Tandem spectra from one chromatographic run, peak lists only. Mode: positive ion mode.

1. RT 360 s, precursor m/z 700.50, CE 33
357.31  23 / 358.35  5 / 375.40  3 / 429.34  42 / 430.43  6 / 681.44  9 / 682.71  15 / 683.48  100

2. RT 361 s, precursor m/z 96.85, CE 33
95.91  100 / 96.82  19

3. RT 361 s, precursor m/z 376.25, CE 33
359.11  100

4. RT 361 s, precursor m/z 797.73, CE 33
519.56  100 / 520.52  23

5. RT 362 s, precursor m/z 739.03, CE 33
482.47  64 / 483.42  100 / 484.47  20 / 510.52  11 / 511.49  11 / 557.72  43 / 574.72  9 / 575.70  30 / 719.75  45 / 720.81  12

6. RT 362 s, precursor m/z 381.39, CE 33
239.10  48 / 240.36  25 / 250.30  22 / 251.04  73 / 268.74  29 / 282.55  38 / 313.14  39 / 350.46  100 / 362.98  95 / 364.23  71

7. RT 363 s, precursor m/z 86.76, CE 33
85.95  7 / 86.90  100

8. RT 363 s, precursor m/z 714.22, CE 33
516.56  3 / 534.65  20 / 645.35  4 / 683.36  6 / 696.60  100

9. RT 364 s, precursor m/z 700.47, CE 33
357.36  3 / 429.23  7 / 682.83  10 / 683.43  100

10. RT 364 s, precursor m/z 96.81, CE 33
78.95  1 / 96.87  100

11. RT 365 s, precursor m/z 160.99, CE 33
127.86  3 / 128.88  100 / 143.08  6 / 144.06  3

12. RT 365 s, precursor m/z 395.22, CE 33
152.97  100 / 264.86  28

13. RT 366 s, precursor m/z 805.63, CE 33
497.65  8 / 521.51  20 / 523.50  100 / 524.60  14 / 525.68  6 / 549.55  18 / 684.52  7 / 736.87  39 / 771.85  8 / 787.51  6

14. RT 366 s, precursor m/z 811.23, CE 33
417.40  100

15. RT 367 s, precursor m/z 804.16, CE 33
342.64  53 / 387.47  90 / 444.39  51 / 474.28  51 / 519.83  98 / 679.68  60 / 712.60  67 / 729.78  100 / 785.21  63 / 786.14  53

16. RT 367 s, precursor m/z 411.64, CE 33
156.89  51 / 241.11  59 / 275.86  47 / 297.16  75 / 335.24  57 / 344.24  46 / 355.02  77 / 380.10  52 / 393.30  57 / 398.15  100

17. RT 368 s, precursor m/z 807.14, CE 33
497.45  57 / 507.69  26 / 520.68  16 / 521.53  100 / 523.57  33 / 524.42  22 / 525.51  32 / 549.52  73 / 550.52  17 / 775.77  26

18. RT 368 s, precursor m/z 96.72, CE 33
95.87  100 / 96.83  56

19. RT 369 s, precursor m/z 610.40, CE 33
267.08  13 / 281.17  8 / 285.01  8 / 313.38  43 / 337.32  24 / 355.21  100 / 356.28  13 / 575.53  32 / 592.52  6 / 593.57  9

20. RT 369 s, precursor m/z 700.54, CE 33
429.41  3 / 683.38  100

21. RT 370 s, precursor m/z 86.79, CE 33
54.98  1 / 56.91  1 / 68.91  1 / 86.81  100

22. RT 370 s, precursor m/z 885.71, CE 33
283.09  8 / 547.43  52 / 548.48  14 / 579.48  4 / 607.36  100 / 608.44  23 / 857.71  15 / 858.79  6

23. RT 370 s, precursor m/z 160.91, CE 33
128.06  9 / 128.94  100 / 142.93  7 / 144.05  5

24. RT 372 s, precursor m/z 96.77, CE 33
95.96  100 / 96.90  24

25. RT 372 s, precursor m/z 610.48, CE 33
263.34  5 / 313.34  100 / 331.37  3 / 337.39  60 / 355.05  5 / 575.60  67 / 592.72  5 / 593.73  16

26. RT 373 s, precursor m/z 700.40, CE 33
357.41  3 / 429.30  6 / 683.43  100

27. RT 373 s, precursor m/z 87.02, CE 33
54.99  1 / 68.95  1 / 70.05  1 / 86.85  100

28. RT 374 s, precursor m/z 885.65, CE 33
283.08  5 / 547.44  52 / 548.39  14 / 575.34  3 / 579.41  4 / 607.36  100 / 608.41  24 / 857.81  16 / 858.80  8

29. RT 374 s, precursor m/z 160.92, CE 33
127.91  6 / 128.96  100 / 143.00  7 / 144.00  5

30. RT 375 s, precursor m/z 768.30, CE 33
311.29  5 / 335.52  6 / 337.37  5 / 523.63  3 / 571.65  31 / 589.70  100 / 733.52  4

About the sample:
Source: Nicotiana tabacum
Run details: strain: White Burley; method: LC-MS positive ion mode, Thermo LTQ; material: leaf
Title: M-CMV infected Nicotiana tabacum
Repository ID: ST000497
